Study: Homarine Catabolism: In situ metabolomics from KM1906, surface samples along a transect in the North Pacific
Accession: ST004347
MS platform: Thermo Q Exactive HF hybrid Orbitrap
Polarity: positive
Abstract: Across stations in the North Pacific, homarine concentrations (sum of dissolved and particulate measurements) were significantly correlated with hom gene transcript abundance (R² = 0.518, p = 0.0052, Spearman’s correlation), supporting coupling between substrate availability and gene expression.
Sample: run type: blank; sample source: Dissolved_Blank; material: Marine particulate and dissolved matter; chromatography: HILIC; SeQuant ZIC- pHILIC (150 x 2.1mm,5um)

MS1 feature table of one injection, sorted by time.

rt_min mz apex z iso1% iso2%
20.45 139.050 1.7e4 - - -
20.45 381.880 1.4e4 - - -
20.46 202.144 1.9e4 - - -
20.46 170.154 1.9e4 - - -
20.46 373.946 1.7e4 - - -
20.48 124.041 1.8e4 - - -
20.49 180.940 2.0e4 - - -
20.49 232.114 1.6e4 - - -
20.49 289.248 1.5e4 - - -
20.54 227.291 1.9e4 - - -
20.54 146.926 1.5e4 - - -
20.57 135.067 1.7e4 - - -
20.60 102.055 1.5e4 - - -
20.62 198.950 1.4e4 - - -
20.65 170.118 1.6e4 - - -
20.68 164.971 1.8e4 - - -
20.70 142.086 1.5e4 - - -
20.71 166.064 2.2e4 - - -
20.71 171.959 1.7e4 - - -
20.71 83.086 1.5e4 - - -
20.73 117.066 1.7e4 - - -
20.73 420.332 1.7e4 - - -
20.73 220.932 1.4e4 - - -
20.74 250.892 2.1e4 - - -
20.74 274.937 1.5e4 - - -
20.76 453.880 1.7e4 - - -
20.76 91.030 1.5e4 - - -
20.79 119.062 1.6e4 - - -
20.81 335.978 1.9e4 - - -
20.81 336.326 1.6e4 - - -
20.81 380.859 1.6e4 - - -
20.81 99.044 1.5e4 - - -
20.81 424.264 1.4e4 - - -
20.82 340.268 2.0e4 - - -
20.82 304.937 1.8e4 - - -
20.82 130.065 1.8e4 - - -
20.82 506.852 1.7e4 - - -
20.82 209.154 1.5e4 - - -
20.85 440.906 1.6e4 - - -
20.87 261.121 2.2e4 - - -
20.87 536.864 2.1e4 - - -
20.87 362.929 2.0e4 - - -
20.87 404.859 1.9e4 - - -
20.87 355.368 1.7e4 - - -
20.87 239.932 1.7e4 - - -
20.87 195.138 1.7e4 - - -
20.87 179.064 1.6e4 - - -
20.87 172.116 1.5e4 - - -
20.88 279.903 2.2e4 - - -
20.88 135.067 1.6e4 - - -
20.88 128.082 1.6e4 - - -
20.88 138.091 1.6e4 - - -
20.90 212.212 1.9e4 - - -
20.90 221.017 1.6e4 - - -
20.91 124.041 2.3e4 - - -
20.93 334.090 1.6e4 - - -
20.95 311.945 1.7e4 - - -
20.96 229.199 1.7e4 - - -
20.96 211.062 1.6e4 - - -
20.98 124.041 1.9e4 - - -
20.99 67.042 2.2e4 - - -
20.99 492.324 1.9e4 - - -
20.99 140.107 1.7e4 - - -
20.99 496.872 1.6e4 - - -
20.99 453.881 1.5e4 - - -
21.02 322.867 1.5e4 - - -
21.04 99.067 1.9e4 - - -
21.04 192.138 1.6e4 - - -
21.09 195.088 1.6e4 - - -
21.10 124.041 2.0e4 - - -
21.10 303.903 1.5e4 - - -
21.12 181.939 3.2e4 - - -
21.12 261.121 1.8e4 - - -
21.12 108.045 1.6e4 - - -
21.12 276.921 1.5e4 - - -
21.13 184.920 1.9e4 - - -
21.13 104.107 1.8e4 - - -
21.13 213.185 1.5e4 - - -
21.15 130.958 1.6e4 - - -
21.16 416.373 1.6e4 - - -
21.16 222.966 1.5e4 - - -
21.18 166.050 1.5e4 - - -
21.21 128.082 1.5e4 - - -
21.23 197.153 1.8e4 - - -
21.23 255.116 1.6e4 - - -
21.24 265.177 2.1e4 - - -
21.24 336.859 1.9e4 - - -
21.24 119.086 1.7e4 - - -
21.26 73.077 2.0e4 - - -
21.26 72.045 1.8e4 - - -
21.26 164.971 1.5e4 - - -
21.26 304.937 1.5e4 - - -
21.26 158.118 1.5e4 - - -
21.27 335.978 1.9e4 - - -
21.29 103.087 1.8e4 - - -
21.32 124.042 2.4e4 - - -
21.32 227.293 1.9e4 - - -
21.32 420.332 1.8e4 - - -
21.32 230.140 1.7e4 - - -
21.32 251.985 1.5e4 - - -
21.33 60.058 1.9e4 - - -
21.35 259.916 1.8e4 - - -
21.35 138.091 1.6e4 - - -
21.37 300.928 2.5e4 - - -
21.37 156.077 1.7e4 - - -
21.37 211.169 1.7e4 - - -
21.37 236.898 1.5e4 - - -
21.40 313.996 1.7e4 - - -
21.40 274.274 1.6e4 - - -
21.40 217.180 1.5e4 - - -
21.40 165.091 1.5e4 - - -
21.40 155.070 1.4e4 - - -
21.43 156.991 1.6e4 - - -
21.43 125.090 1.5e4 - - -
21.43 373.946 1.5e4 - - -
21.43 171.960 1.5e4 - - -
21.44 398.913 1.8e4 - - -
21.44 138.055 1.5e4 - - -
21.44 128.071 1.5e4 - - -
21.46 265.177 1.9e4 - - -
21.46 104.107 1.7e4 - - -
21.46 456.883 1.6e4 - - -
21.46 423.869 1.4e4 - - -
21.47 81.070 1.7e4 - - -
21.49 172.116 1.9e4 - - -
21.49 157.086 1.9e4 - - -
21.49 229.199 1.7e4 - - -
21.49 484.870 1.5e4 - - -
21.50 340.267 2.2e4 - - -
21.50 355.369 1.5e4 - - -
21.52 140.107 1.5e4 - - -
21.54 208.191 1.7e4 - - -
21.54 166.064 1.6e4 - - -
21.54 107.967 1.5e4 - - -
21.55 185.154 1.9e4 - - -
21.60 479.863 2.0e4 - - -
21.60 370.982 1.9e4 - - -
21.60 119.062 1.8e4 - - -
21.60 136.112 1.6e4 - - -
21.60 256.984 1.5e4 - - -
21.60 390.964 1.5e4 - - -
21.61 233.122 2.4e4 - - -
21.61 125.082 2.0e4 - - -
21.61 198.944 1.9e4 - - -
21.61 356.279 1.8e4 - - -
21.63 85.051 8.1e4 - - -
21.63 77.039 7.6e4 - - -
21.63 96.056 6.5e4 - - -
21.63 159.022 5.2e4 - - -
21.63 137.057 5.1e4 - - -
21.63 135.067 3.4e4 - - -
21.63 106.065 3.1e4 - - -
21.63 86.097 2.8e4 - - -
21.63 502.881 2.5e4 - - -
21.63 182.027 2.1e4 - - -
21.63 108.056 1.8e4 - - -
21.63 492.324 1.7e4 - - -
21.63 178.123 1.7e4 - - -
21.64 96.045 7.2e4 - - -
21.64 324.077 4.5e4 - - -
21.64 144.081 3.4e4 - - -
21.64 95.019 3.3e4 - - -
21.64 97.051 2.8e4 - - -
21.64 121.051 2.2e4 - - -
21.64 167.154 2.1e4 - - -
21.64 216.159 1.9e4 - - -
21.64 117.091 1.7e4 - - -
21.64 137.096 1.7e4 - - -
21.64 220.932 1.7e4 - - -
21.66 261.121 1.6e4 - - -
21.66 170.118 1.5e4 - - -
21.67 176.962 2.3e4 - - -
21.67 151.097 2.2e4 - - -
21.67 120.081 1.6e4 - - -
21.69 84.081 2.0e4 - - -
21.69 75.094 1.6e4 - - -
21.69 212.212 1.5e4 - - -
21.70 227.289 2.9e4 - - -
21.72 124.040 2.5e4 - - -
21.72 188.128 2.5e4 - - -
21.72 412.889 1.8e4 - - -
21.72 399.027 1.8e4 - - -
21.72 289.248 1.7e4 - - -
21.72 320.884 1.7e4 - - -
21.74 312.041 1.7e4 - - -
21.74 167.154 1.5e4 - - -
21.75 346.982 2.7e4 - - -
21.75 150.091 1.8e4 - - -
21.75 183.138 1.5e4 - - -
21.75 416.847 1.5e4 - - -
21.75 362.928 1.4e4 - - -
21.77 72.045 1.9e4 - - -
21.77 502.881 1.5e4 - - -
21.78 227.292 2.1e4 - - -
21.78 114.055 1.6e4 - - -
21.78 217.097 1.6e4 - - -
21.78 125.090 1.5e4 - - -
21.78 128.093 1.5e4 - - -
21.78 398.913 1.4e4 - - -
21.80 164.107 1.8e4 - - -
21.81 202.180 1.8e4 - - -
21.81 84.081 1.8e4 - - -
21.81 83.086 1.7e4 - - -
21.81 256.984 1.6e4 - - -
21.81 121.029 1.4e4 - - -
21.83 213.279 3.8e4 - - -
21.83 214.905 3.1e4 - - -
21.83 314.886 2.2e4 - - -
21.83 139.988 1.9e4 - - -
21.83 166.144 1.5e4 - - -
21.83 146.926 1.5e4 - - -
21.84 232.114 2.4e4 - - -
21.84 334.090 2.4e4 - - -
21.84 159.149 1.5e4 - - -
21.84 246.923 1.5e4 - - -
21.87 72.045 2.0e4 - - -
21.89 273.960 1.7e4 - - -
21.90 155.070 1.7e4 - - -
21.90 212.212 1.6e4 - - -
21.90 217.180 1.5e4 - - -
21.92 301.885 1.9e4 - - -
